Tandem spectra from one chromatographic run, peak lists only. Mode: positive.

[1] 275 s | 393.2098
ms2 = [(130.9940, 250), (149.0154, 302), (229.8448, 209), (231.8103, 233), (244.8086, 326), (263.9535, 221), (273.0057, 238), (349.1789, 320), (387.0823, 326), (393.2108, 1000)]

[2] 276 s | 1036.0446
ms2 = [(132.9994, 382), (184.9369, 461), (326.0049, 402), (503.0362, 461), (520.0331, 471), (526.5162, 1000), (731.1006, 490), (736.7352, 412), (860.4529, 461), (943.9911, 853)]

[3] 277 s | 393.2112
ms2 = [(149.0267, 1000), (150.8885, 219), (151.0303, 247), (167.0360, 288), (216.0717, 233), (230.9201, 240), (276.9561, 288), (293.8297, 199), (303.1931, 206), (330.1685, 206)]

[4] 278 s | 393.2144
ms2 = [(149.0205, 1000), (150.0243, 320), (204.2518, 467), (222.1524, 547), (251.0795, 587), (276.9628, 427), (283.9556, 440), (313.2103, 507), (313.2596, 534), (333.1916, 440)]

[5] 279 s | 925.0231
ms2 = [(250.9154, 40), (545.9556, 53), (657.9623, 66), (677.9747, 120), (678.9726, 47), (789.9888, 164), (790.9998, 43), (922.0074, 1000), (923.0144, 379)]

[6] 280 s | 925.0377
ms2 = [(321.9290, 48), (545.9644, 42), (565.9622, 48), (566.9604, 44), (677.9755, 100), (789.9896, 152), (790.9987, 83), (922.0075, 1000), (923.0139, 365)]

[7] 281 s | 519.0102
ms2 = [(199.0992, 645), (202.9397, 605), (256.9668, 1000), (296.9185, 710), (320.9432, 710), (340.9306, 631), (370.0444, 816), (377.4628, 645), (388.9953, 658), (396.4616, 605)]

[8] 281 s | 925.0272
ms2 = [(321.9286, 49), (565.9676, 84), (677.9728, 104), (789.9841, 113), (922.0109, 1000), (923.0081, 317)]

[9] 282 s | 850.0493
ms2 = [(368.9846, 230), (431.9478, 219), (436.9522, 196), (459.6814, 182), (471.9623, 182), (523.9721, 174), (615.9380, 178), (635.9824, 196), (676.0223, 230), (808.0023, 1000)]

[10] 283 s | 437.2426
ms2 = [(141.9545, 534), (184.8285, 362), (296.3563, 759), (309.1096, 1000), (325.2540, 552), (355.1883, 310), (358.8983, 86), (374.7839, 414), (375.2002, 483)]

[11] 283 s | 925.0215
ms2 = [(677.9775, 111), (789.9881, 130), (922.0100, 1000), (923.0165, 334)]

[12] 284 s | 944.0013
ms2 = [(175.0316, 930), (312.9604, 825), (350.0981, 719), (442.4915, 913), (451.9863, 895), (480.9555, 965), (589.0804, 754), (699.8940, 807), (701.8019, 1000), (709.6111, 860)]

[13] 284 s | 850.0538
ms2 = [(137.8211, 204), (210.9191, 204), (237.9411, 224), (361.9345, 255), (635.9655, 194), (663.9474, 219), (687.1267, 194), (694.2928, 235), (713.6834, 194), (808.0074, 1000)]

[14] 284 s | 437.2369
ms2 = [(152.0005, 289), (218.9102, 266), (248.1520, 328), (283.9523, 242), (304.1678, 281), (310.9953, 344), (349.8970, 258), (417.8006, 242), (422.1117, 352), (437.2372, 1000)]

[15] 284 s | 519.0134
ms2 = [(222.8828, 800), (227.9177, 940), (245.0672, 760), (250.0966, 940), (253.0323, 1000), (299.1383, 680), (348.0974, 740), (359.2512, 980), (395.4801, 860), (454.9531, 940)]

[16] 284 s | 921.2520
ms2 = [(250.9148, 175), (321.9284, 169), (433.9324, 159), (453.9556, 372), (545.9589, 173), (565.9657, 482), (677.9808, 680), (789.9921, 1000), (790.9629, 173), (791.0004, 189)]

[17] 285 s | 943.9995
ms2 = [(295.2063, 544), (330.2301, 475), (379.8991, 535), (381.0793, 436), (404.9678, 584), (410.9374, 495), (418.0121, 574), (427.7241, 495), (717.9166, 515), (943.9887, 1000)]

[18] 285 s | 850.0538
ms2 = [(175.9914, 331), (237.9472, 303), (339.9392, 303), (458.8414, 387), (481.9598, 289), (563.9626, 317), (564.9855, 317), (641.0247, 331), (675.9906, 366), (807.9882, 1000)]

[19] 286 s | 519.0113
ms2 = [(243.8908, 479), (250.9471, 490), (370.4467, 625), (372.0535, 521), (381.9384, 521), (386.9883, 719), (395.4757, 1000), (399.6942, 521), (414.4631, 562), (452.4984, 698)]

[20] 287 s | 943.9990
ms2 = [(332.9701, 904), (343.1356, 575), (416.2439, 603), (451.4807, 959), (499.9652, 767), (563.8271, 630), (602.3662, 698), (637.6530, 644), (826.0660, 589), (943.9902, 1000)]

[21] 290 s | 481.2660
ms2 = [(185.0533, 215), (221.1272, 306), (239.7929, 306), (293.0048, 194), (323.3618, 317), (343.1872, 215), (354.9335, 199), (356.9199, 242), (431.5153, 199), (481.2648, 1000)]

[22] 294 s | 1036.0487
ms2 = [(115.0381, 1000), (135.0040, 543), (226.9515, 511), (459.8954, 500), (525.1115, 489), (526.5022, 696), (592.1285, 478), (660.4402, 478), (679.5941, 522), (891.8235, 511)]

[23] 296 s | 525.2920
ms2 = [(236.7883, 331), (293.8915, 312), (318.9606, 325), (321.9606, 344), (331.9325, 266), (335.8967, 344), (341.2435, 435), (407.1138, 351), (445.1242, 299), (525.2856, 1000)]

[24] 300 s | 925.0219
ms2 = [(565.9635, 70), (677.9744, 75), (789.9917, 113), (922.0112, 1000), (923.0090, 238)]

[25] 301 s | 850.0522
ms2 = [(132.8318, 225), (210.8089, 326), (226.0226, 271), (279.0502, 239), (654.5141, 243), (660.1680, 234), (675.9693, 459), (807.9994, 1000), (808.9882, 339), (809.0243, 271)]

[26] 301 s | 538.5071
ms2 = [(157.0500, 375), (175.9967, 482), (247.9859, 375), (306.9022, 393), (318.8538, 375), (329.3085, 384), (364.8864, 428), (386.4716, 1000), (415.0388, 375), (483.7880, 357)]

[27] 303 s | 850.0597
ms2 = [(252.0518, 253), (274.9560, 346), (372.9293, 376), (441.1019, 271), (543.9486, 259), (544.7984, 296), (563.9659, 247), (608.0165, 253), (807.9973, 1000), (808.9878, 321)]

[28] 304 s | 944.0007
ms2 = [(386.4716, 627), (490.1565, 458), (498.9911, 553), (508.0078, 553), (630.8361, 447), (717.6287, 458), (776.3384, 479), (787.5864, 468), (922.0031, 479), (944.0060, 1000)]

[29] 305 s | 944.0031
ms2 = [(268.8549, 551), (355.8076, 1000), (490.0814, 565), (552.8084, 739), (555.0897, 493), (595.6341, 710), (648.8893, 565), (668.6326, 594), (692.6102, 579), (782.9681, 493)]

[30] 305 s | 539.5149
ms2 = [(330.9756, 729), (337.1194, 881), (400.4664, 729), (412.0840, 881), (439.6608, 746), (442.4990, 712), (453.9297, 729), (497.0943, 1000), (498.5020, 915), (525.9180, 695)]

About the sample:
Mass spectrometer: impact
Run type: blank
Data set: Psychotria Plant Extracts
MassIVE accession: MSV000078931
